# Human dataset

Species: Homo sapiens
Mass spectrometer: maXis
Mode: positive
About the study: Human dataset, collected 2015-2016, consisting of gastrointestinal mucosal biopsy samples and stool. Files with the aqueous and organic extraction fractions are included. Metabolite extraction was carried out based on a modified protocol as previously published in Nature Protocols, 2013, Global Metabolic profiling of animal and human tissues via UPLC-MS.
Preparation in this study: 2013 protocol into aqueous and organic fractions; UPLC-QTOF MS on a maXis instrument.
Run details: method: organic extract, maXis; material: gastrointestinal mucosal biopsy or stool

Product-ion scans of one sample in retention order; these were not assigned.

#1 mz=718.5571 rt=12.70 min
peaks = {95.085: 4, 104.107: 3, 111.116: 3, 121.103: 4, 123.118: 6, 125.001: 4, 125.134: 2, 135.117: 2, 149.134: 3, 151.149: 3, 184.077: 78, 185.079: 5, 239.240: 7, 248.250: 3, 265.257: 13, 266.260: 3, 282.288: 5, 308.304: 7, 313.280: 3, 339.299: 6, 454.299: 3, 565.770: 2, 575.514: 6, 576.519: 2, 577.427: 2, 577.532: 100, 578.535: 42, 579.542: 7}

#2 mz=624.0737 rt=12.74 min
peaks = {274.952: 3, 331.973: 2, 351.981: 2, 393.994: 5, 414.001: 3, 416.000: 3, 456.017: 2, 476.021: 4, 478.017: 8, 540.038: 17, 558.051: 7, 622.067: 100, 624.070: 4}

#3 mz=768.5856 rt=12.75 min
peaks = {119.089: 3, 123.120: 2, 125.003: 3, 184.079: 100, 185.082: 8, 203.184: 5, 267.277: 4, 269.236: 2, 310.320: 2, 330.291: 4, 341.316: 24, 342.320: 5, 361.285: 3, 627.556: 44, 628.559: 22, 629.565: 5, 766.594: 2}

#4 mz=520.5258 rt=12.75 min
peaks = {65.064: 3, 71.892: 4, 111.120: 4, 121.109: 5, 123.121: 10, 133.107: 4, 137.102: 3, 184.082: 6, 207.123: 5, 231.128: 4, 235.104: 3, 251.233: 5, 252.279: 18, 253.282: 4, 256.275: 6, 262.256: 4, 264.278: 100, 265.281: 28, 282.286: 19, 283.283: 4, 357.172: 5, 364.190: 3, 369.780: 3, 490.510: 5, 502.528: 4, 517.417: 4, 517.479: 3, 518.437: 4}

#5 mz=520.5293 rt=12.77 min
peaks = {252.279: 9, 253.280: 4, 256.277: 4, 264.279: 100, 265.281: 24, 266.282: 3, 282.290: 21, 283.292: 4, 284.296: 3}

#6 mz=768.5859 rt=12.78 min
peaks = {95.087: 3, 109.105: 5, 117.071: 3, 119.088: 3, 121.104: 3, 123.120: 3, 125.004: 3, 131.089: 3, 133.106: 6, 137.137: 3, 145.106: 2, 147.120: 3, 161.141: 3, 184.080: 98, 185.084: 5, 185.139: 2, 203.187: 13, 267.279: 5, 269.237: 7, 330.291: 8, 341.318: 54, 342.321: 14, 361.289: 4, 395.328: 4, 627.559: 100, 628.562: 56, 629.565: 14, 630.574: 3}

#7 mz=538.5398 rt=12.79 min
peaks = {252.278: 11, 253.281: 2, 264.280: 100, 265.282: 18, 282.290: 17, 283.293: 3, 520.529: 3}

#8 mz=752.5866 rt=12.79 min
peaks = {105.073: 24, 119.090: 26, 121.104: 27, 129.061: 19, 133.108: 14, 135.121: 12, 151.155: 10, 161.143: 17, 184.084: 16, 203.182: 15, 280.283: 12, 292.305: 21, 330.281: 10, 339.300: 13, 359.269: 10, 361.289: 100, 362.290: 29, 363.302: 51, 364.272: 13, 364.309: 12, 387.304: 32, 388.313: 30, 389.310: 14, 390.291: 38, 391.304: 11, 392.303: 14, 610.554: 14, 611.568: 11}

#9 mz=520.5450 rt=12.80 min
peaks = {252.284: 15, 253.287: 2, 264.285: 100, 265.288: 18, 266.290: 3, 282.296: 16, 283.299: 4}

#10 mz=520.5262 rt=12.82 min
peaks = {236.242: 2, 252.274: 14, 253.277: 2, 256.269: 2, 264.275: 100, 265.278: 19, 282.285: 17, 283.289: 2}

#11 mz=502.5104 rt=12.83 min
peaks = {68.916: 4, 102.952: 6, 109.104: 5, 119.089: 7, 165.118: 4, 184.081: 3, 236.244: 10, 238.246: 4, 250.249: 4, 264.060: 3, 264.240: 4, 264.275: 100, 265.278: 21, 266.200: 8, 266.277: 7, 282.038: 6, 402.256: 4, 499.424: 4, 499.518: 4}

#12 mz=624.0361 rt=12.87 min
peaks = {331.956: 2, 351.959: 3, 393.970: 3, 413.981: 4, 415.975: 3, 455.988: 4, 475.995: 3, 477.990: 7, 540.006: 14, 541.007: 2, 558.018: 5, 622.031: 100, 624.033: 3}

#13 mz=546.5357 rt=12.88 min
peaks = {94.071: 4, 101.068: 4, 103.111: 5, 119.086: 4, 212.846: 3, 220.147: 5, 233.221: 4, 234.118: 4, 250.257: 17, 251.261: 4, 252.268: 4, 262.257: 100, 263.261: 25, 264.269: 16, 265.276: 4, 280.270: 24, 281.120: 5, 281.272: 5, 281.313: 5, 282.281: 4, 340.239: 5, 391.228: 4, 487.347: 4, 500.205: 4, 503.402: 4, 519.292: 3, 544.287: 4, 546.532: 3}

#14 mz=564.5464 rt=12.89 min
peaks = {250.257: 10, 251.261: 2, 262.258: 100, 263.262: 18, 264.272: 11, 265.275: 3, 280.269: 16, 281.272: 4, 282.282: 2, 284.300: 2, 546.535: 4}

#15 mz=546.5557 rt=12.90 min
peaks = {107.089: 3, 133.105: 3, 139.142: 3, 184.088: 5, 189.174: 3, 234.232: 3, 236.250: 3, 250.266: 14, 251.268: 3, 262.267: 100, 263.271: 20, 263.307: 3, 264.282: 15, 265.288: 4, 280.277: 14, 281.283: 4, 282.296: 5, 326.298: 2, 340.246: 6, 341.254: 4, 516.544: 3, 517.551: 2, 528.250: 3, 528.540: 4, 529.548: 3, 543.453: 2, 543.588: 2, 546.548: 2}

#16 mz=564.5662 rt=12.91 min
peaks = {250.267: 13, 251.270: 3, 252.283: 3, 262.268: 100, 263.271: 22, 264.283: 24, 265.286: 5, 280.279: 16, 281.281: 4, 282.295: 4, 284.311: 2, 546.552: 5}

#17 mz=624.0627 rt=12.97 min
peaks = {331.966: 3, 351.976: 2, 393.989: 5, 413.992: 3, 415.993: 4, 456.007: 3, 476.013: 5, 478.012: 6, 540.030: 16, 541.032: 2, 558.040: 7, 622.058: 100, 624.062: 3}

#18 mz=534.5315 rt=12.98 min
peaks = {56.915: 10, 98.063: 9, 109.068: 9, 151.149: 8, 239.238: 9, 256.265: 12, 256.298: 11, 262.253: 24, 264.271: 66, 265.274: 10, 266.287: 19, 266.706: 9, 267.283: 9, 278.229: 8, 278.288: 100, 278.325: 15, 279.292: 23, 280.267: 72, 281.269: 25, 282.196: 9, 282.285: 23, 284.301: 11, 296.300: 24, 336.816: 8, 449.222: 9, 502.502: 10, 518.502: 13, 520.517: 10}

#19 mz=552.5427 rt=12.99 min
peaks = {256.268: 3, 264.273: 12, 265.275: 2, 266.288: 11, 267.289: 3, 278.288: 100, 279.291: 18, 280.294: 4, 296.298: 18, 297.301: 3, 534.530: 4}

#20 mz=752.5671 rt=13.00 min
peaks = {95.080: 10, 105.071: 10, 107.088: 15, 133.104: 10, 145.106: 11, 177.133: 10, 179.147: 10, 186.137: 10, 205.196: 9, 243.150: 11, 266.288: 14, 279.268: 12, 293.304: 10, 307.301: 10, 359.280: 11, 361.279: 10, 364.265: 28, 365.274: 10, 389.310: 100, 390.275: 16, 390.317: 30, 391.280: 12, 391.334: 16, 392.284: 10, 438.309: 12, 518.220: 10, 611.550: 9, 612.554: 13}

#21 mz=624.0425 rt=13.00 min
peaks = {331.958: 3, 393.977: 4, 413.984: 3, 415.979: 2, 455.994: 4, 476.000: 4, 477.995: 6, 540.013: 14, 558.023: 5, 622.039: 100, 624.045: 3}

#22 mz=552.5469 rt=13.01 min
peaks = {250.259: 9, 251.263: 4, 252.275: 9, 253.278: 3, 256.271: 3, 264.275: 67, 265.277: 11, 266.289: 13, 267.293: 4, 268.271: 3, 270.287: 2, 278.290: 100, 278.334: 3, 279.295: 22, 282.285: 10, 283.289: 2, 296.302: 16, 297.303: 7, 534.534: 5}

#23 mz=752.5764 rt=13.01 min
peaks = {96.089: 10, 105.944: 9, 109.104: 23, 133.106: 25, 135.106: 10, 135.122: 10, 136.125: 10, 145.104: 10, 146.981: 9, 151.077: 10, 157.106: 9, 161.136: 14, 177.175: 14, 195.177: 11, 208.158: 10, 211.154: 9, 215.165: 10, 226.762: 11, 266.295: 10, 279.271: 22, 361.283: 15, 364.268: 10, 364.307: 9, 389.313: 100, 389.385: 11, 390.316: 26, 499.278: 11, 611.548: 20}

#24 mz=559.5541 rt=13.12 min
peaks = {93.072: 4, 101.075: 4, 123.125: 4, 151.159: 5, 165.100: 3, 175.156: 4, 177.146: 3, 197.107: 3, 246.120: 3, 262.275: 4, 283.304: 5, 295.252: 3, 321.237: 3, 321.276: 4, 358.193: 3, 387.306: 4, 387.689: 3, 402.239: 4, 417.422: 3, 434.302: 3, 508.300: 4, 510.404: 4, 511.514: 3, 514.422: 3, 534.613: 3, 556.227: 3, 557.452: 4, 559.555: 100}

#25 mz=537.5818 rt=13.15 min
peaks = {86.925: 2, 91.980: 2, 94.058: 3, 205.880: 3, 252.288: 6, 254.270: 5, 264.295: 8, 265.293: 5, 266.309: 2, 281.318: 18, 282.064: 2, 282.304: 100, 283.307: 37, 284.311: 3, 299.330: 26, 300.334: 7, 310.335: 2, 493.467: 2, 502.547: 3, 519.584: 2, 535.370: 7, 537.585: 6}

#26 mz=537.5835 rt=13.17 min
peaks = {137.147: 2, 205.846: 2, 252.296: 4, 253.297: 2, 254.269: 3, 264.293: 12, 265.295: 3, 266.311: 2, 267.025: 2, 281.320: 22, 281.353: 3, 281.898: 2, 282.304: 100, 282.841: 2, 283.264: 3, 283.308: 19, 284.312: 5, 299.333: 22, 300.333: 8, 301.343: 2, 310.339: 5, 363.817: 2, 492.789: 2, 502.595: 2, 535.380: 4, 537.581: 2}

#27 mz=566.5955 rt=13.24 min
peaks = {236.256: 7, 237.263: 3, 252.290: 19, 253.291: 3, 254.268: 2, 264.291: 100, 265.294: 25, 266.299: 3, 282.302: 23, 283.306: 4, 284.318: 5, 285.323: 2, 530.575: 2, 531.569: 3, 548.585: 5, 549.591: 4}

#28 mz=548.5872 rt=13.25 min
peaks = {61.021: 3, 81.003: 3, 98.133: 3, 107.092: 2, 121.111: 6, 144.974: 3, 151.159: 3, 156.826: 2, 177.064: 3, 224.268: 4, 236.256: 5, 237.255: 3, 252.291: 11, 253.290: 5, 254.273: 6, 262.728: 3, 264.291: 100, 264.907: 2, 265.296: 24, 266.296: 3, 267.164: 3, 282.300: 17, 283.300: 4, 284.314: 5, 304.292: 3, 350.007: 2, 505.475: 2, 545.438: 3}

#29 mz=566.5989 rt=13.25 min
peaks = {236.257: 12, 252.290: 14, 253.294: 3, 254.268: 3, 264.291: 100, 265.294: 21, 266.300: 3, 282.303: 18, 283.305: 4, 548.585: 4}

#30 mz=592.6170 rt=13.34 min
peaks = {63.955: 2, 95.093: 4, 110.106: 3, 121.112: 3, 126.897: 3, 152.033: 3, 163.160: 4, 221.109: 3, 223.002: 3, 234.238: 4, 236.256: 7, 250.273: 11, 251.276: 7, 252.285: 4, 254.268: 4, 262.276: 100, 263.279: 22, 264.286: 11, 266.294: 3, 280.291: 13, 281.290: 10, 282.303: 4, 312.354: 4, 365.284: 3, 425.219: 3, 574.603: 6, 589.490: 4, 590.569: 3}

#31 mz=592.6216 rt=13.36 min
peaks = {58.017: 9, 122.111: 9, 133.110: 8, 147.133: 11, 155.079: 7, 199.181: 9, 210.112: 8, 224.251: 8, 228.027: 8, 234.243: 13, 236.257: 22, 237.263: 18, 250.275: 36, 251.276: 10, 252.257: 12, 252.290: 15, 254.274: 11, 262.277: 100, 262.323: 9, 263.282: 44, 264.290: 26, 265.297: 8, 280.288: 33, 282.303: 8, 425.224: 8, 574.602: 19, 575.609: 20, 589.447: 8}

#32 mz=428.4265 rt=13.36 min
peaks = {171.007: 4, 184.085: 3, 195.034: 3, 199.240: 4, 231.958: 5, 246.210: 4, 258.205: 3, 263.067: 4, 272.753: 5, 285.221: 6, 299.158: 3, 300.267: 4, 315.272: 4, 333.708: 3, 339.372: 4, 344.356: 5, 355.215: 4, 370.268: 3, 370.333: 4, 371.838: 3, 384.210: 5, 400.964: 2, 410.704: 5, 412.396: 5, 413.411: 3, 419.297: 3, 426.354: 4, 428.427: 100}

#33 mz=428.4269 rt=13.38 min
peaks = {125.008: 7, 143.014: 6, 150.106: 4, 201.052: 5, 227.187: 9, 230.163: 8, 235.139: 5, 241.145: 5, 243.122: 6, 261.143: 7, 286.239: 5, 299.210: 8, 319.757: 5, 331.736: 4, 334.355: 7, 343.313: 7, 360.118: 6, 385.255: 5, 390.285: 7, 398.370: 5, 399.402: 5, 410.394: 8, 413.395: 6, 426.432: 5, 428.427: 100}

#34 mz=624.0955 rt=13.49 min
peaks = {267.967: 2, 331.989: 2, 351.997: 4, 374.001: 2, 394.011: 5, 395.997: 2, 416.013: 2, 456.038: 3, 457.034: 2, 458.023: 2, 476.046: 2, 478.035: 13, 479.037: 3, 540.060: 15, 541.062: 2, 558.069: 4, 622.092: 100, 624.099: 2}

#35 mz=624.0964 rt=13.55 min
peaks = {126.001: 2, 229.944: 2, 329.988: 2, 331.984: 3, 351.995: 3, 352.978: 2, 394.005: 6, 416.014: 2, 456.036: 4, 458.031: 3, 476.031: 5, 478.036: 6, 479.040: 3, 540.056: 23, 540.109: 2, 541.065: 4, 558.070: 6, 622.089: 100, 624.092: 3}

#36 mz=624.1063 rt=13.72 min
peaks = {126.006: 3, 245.966: 5, 246.950: 3, 269.967: 3, 292.957: 3, 329.992: 3, 331.991: 3, 333.985: 5, 350.027: 3, 352.008: 4, 355.261: 3, 374.000: 5, 394.014: 6, 396.016: 4, 414.022: 5, 416.021: 5, 446.125: 3, 456.039: 5, 476.051: 6, 476.113: 3, 477.046: 3, 478.043: 10, 540.068: 21, 541.077: 3, 558.083: 7, 622.100: 100, 622.221: 5, 624.107: 4}

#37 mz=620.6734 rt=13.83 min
peaks = {186.034: 30, 191.976: 22, 228.995: 36, 236.265: 77, 262.286: 51, 263.286: 23, 264.300: 47, 265.991: 20, 274.966: 25, 280.296: 23, 280.351: 19, 289.979: 28, 292.960: 21, 309.984: 27, 310.996: 21, 333.985: 26, 354.999: 21, 364.419: 22, 394.021: 37, 414.031: 30, 436.003: 20, 456.042: 45, 478.045: 72, 479.050: 25, 540.071: 100, 541.065: 42, 558.086: 23, 615.566: 19}

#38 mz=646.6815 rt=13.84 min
peaks = {92.930: 11, 133.117: 10, 149.158: 10, 195.124: 11, 203.041: 9, 219.162: 11, 247.273: 6, 250.282: 24, 251.287: 8, 252.297: 17, 253.299: 11, 262.282: 100, 263.286: 23, 264.297: 47, 265.304: 31, 266.307: 8, 280.297: 16, 281.297: 8, 282.306: 15, 283.319: 6, 284.321: 9, 294.312: 10, 342.230: 8, 560.233: 7, 561.278: 7, 598.654: 10, 610.663: 7, 629.667: 7}

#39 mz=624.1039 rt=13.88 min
peaks = {126.003: 2, 131.970: 2, 234.983: 2, 245.960: 3, 248.201: 2, 249.017: 4, 270.078: 2, 274.964: 2, 289.972: 4, 309.983: 4, 331.987: 5, 333.034: 4, 352.992: 3, 353.997: 2, 373.999: 3, 394.010: 10, 414.021: 4, 416.017: 8, 476.040: 6, 478.038: 4, 479.050: 4, 496.053: 3, 497.050: 2, 540.063: 18, 541.071: 4, 558.073: 5, 622.094: 100, 622.495: 3}

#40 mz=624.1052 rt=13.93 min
peaks = {164.973: 3, 169.029: 2, 185.095: 2, 206.997: 4, 287.971: 2, 289.972: 3, 290.971: 2, 312.030: 2, 349.993: 3, 350.024: 2, 351.992: 3, 367.871: 2, 415.023: 3, 456.035: 5, 476.045: 7, 478.040: 4, 478.110: 3, 479.038: 3, 498.052: 2, 540.060: 14, 540.166: 2, 541.062: 4, 558.075: 6, 559.084: 2, 602.083: 3, 621.475: 3, 622.094: 100, 622.210: 3}

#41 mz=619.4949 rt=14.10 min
peaks = {102.993: 28, 183.993: 25, 208.987: 27, 226.999: 32, 247.957: 24, 289.971: 56, 291.969: 41, 309.991: 25, 311.983: 26, 331.984: 75, 351.044: 24, 351.990: 27, 352.991: 24, 395.994: 27, 416.016: 36, 432.108: 24, 456.033: 76, 476.046: 57, 477.108: 26, 477.755: 30, 478.041: 59, 496.049: 29, 527.869: 23, 540.063: 100, 558.071: 60, 570.924: 24, 605.812: 28, 617.496: 28}

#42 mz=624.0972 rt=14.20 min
peaks = {230.944: 4, 232.948: 4, 246.954: 4, 248.939: 4, 249.003: 4, 269.029: 3, 289.974: 3, 292.945: 3, 309.980: 5, 310.965: 4, 311.021: 4, 311.979: 6, 336.980: 4, 375.033: 4, 394.009: 5, 416.014: 4, 456.045: 7, 458.035: 5, 478.031: 7, 494.056: 4, 540.062: 26, 541.051: 5, 558.079: 6, 560.052: 3, 587.598: 4, 621.499: 3, 622.089: 100, 624.094: 4}

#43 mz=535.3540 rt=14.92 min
peaks = {133.905: 9, 145.109: 8, 172.136: 8, 174.174: 11, 264.284: 17, 265.281: 7, 274.810: 8, 282.291: 13, 333.733: 9, 358.071: 9, 381.818: 7, 409.196: 7, 449.249: 11, 487.478: 6, 532.370: 7, 533.350: 9, 533.495: 10, 533.531: 10, 535.356: 100}

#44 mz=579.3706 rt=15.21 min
peaks = {170.060: 7, 170.102: 7, 213.116: 5, 238.749: 6, 277.149: 8, 375.191: 7, 456.320: 11, 473.256: 7, 493.265: 5, 529.418: 7, 577.242: 7, 577.304: 6, 577.357: 5, 577.868: 6, 579.370: 100}

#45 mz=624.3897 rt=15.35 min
peaks = {125.992: 7, 226.980: 8, 227.997: 10, 228.925: 8, 245.943: 9, 248.923: 8, 248.961: 8, 261.212: 8, 269.938: 8, 297.044: 10, 307.969: 7, 312.022: 8, 331.967: 8, 349.958: 7, 351.957: 12, 353.952: 9, 413.994: 15, 414.977: 9, 434.977: 8, 455.992: 12, 477.996: 8, 540.014: 18, 558.023: 9, 558.064: 15, 622.040: 100, 622.153: 10, 622.872: 8, 624.396: 21}

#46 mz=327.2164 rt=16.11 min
peaks = {115.954: 9, 148.017: 10, 185.128: 8, 186.214: 10, 189.158: 8, 204.855: 8, 205.877: 10, 210.869: 9, 214.086: 8, 215.885: 10, 216.972: 11, 218.154: 9, 219.875: 7, 220.860: 13, 227.006: 8, 229.890: 8, 235.887: 7, 238.867: 11, 242.865: 9, 243.879: 9, 263.880: 12, 265.147: 9, 270.246: 7, 271.201: 14, 281.071: 7, 308.154: 11, 325.199: 28, 327.218: 100}

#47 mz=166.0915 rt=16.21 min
peaks = {86.105: 6, 107.063: 12, 124.082: 100, 125.085: 16, 125.861: 8, 136.080: 6, 145.068: 9, 149.060: 8, 149.111: 10}

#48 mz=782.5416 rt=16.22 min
peaks = {135.114: 3, 146.976: 100, 147.978: 5, 164.988: 4, 184.067: 40, 185.070: 2, 239.228: 3, 265.244: 2, 387.280: 2, 441.221: 3, 467.238: 4, 504.326: 2, 526.318: 2, 577.500: 31, 578.503: 16, 579.505: 2, 599.481: 61, 600.485: 25, 601.489: 5, 723.471: 59, 724.476: 28, 725.479: 8, 756.530: 3, 780.522: 3, 782.541: 94}

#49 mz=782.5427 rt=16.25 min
peaks = {146.977: 100, 147.979: 2, 184.066: 21, 239.229: 4, 265.244: 3, 441.222: 4, 467.237: 3, 577.500: 25, 578.502: 12, 579.506: 3, 599.482: 49, 600.486: 17, 601.489: 4, 723.471: 38, 724.473: 18, 725.476: 4, 782.542: 61}

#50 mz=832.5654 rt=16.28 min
peaks = {120.961: 4, 146.978: 96, 147.981: 4, 164.985: 3, 184.068: 62, 185.072: 5, 203.172: 5, 207.991: 10, 341.296: 20, 469.269: 5, 489.222: 6, 506.346: 3, 603.519: 3, 627.521: 26, 628.524: 12, 629.523: 7, 649.502: 100, 649.626: 5, 650.505: 52, 651.511: 16, 652.586: 4, 653.528: 4, 773.492: 69, 774.495: 41, 775.503: 10, 776.574: 8, 777.577: 3, 832.565: 91}

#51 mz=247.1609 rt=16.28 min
peaks = {107.056: 11, 124.083: 100, 125.086: 11, 148.082: 23, 149.084: 3, 165.110: 16, 166.110: 3, 189.109: 3, 206.133: 4, 230.131: 3}
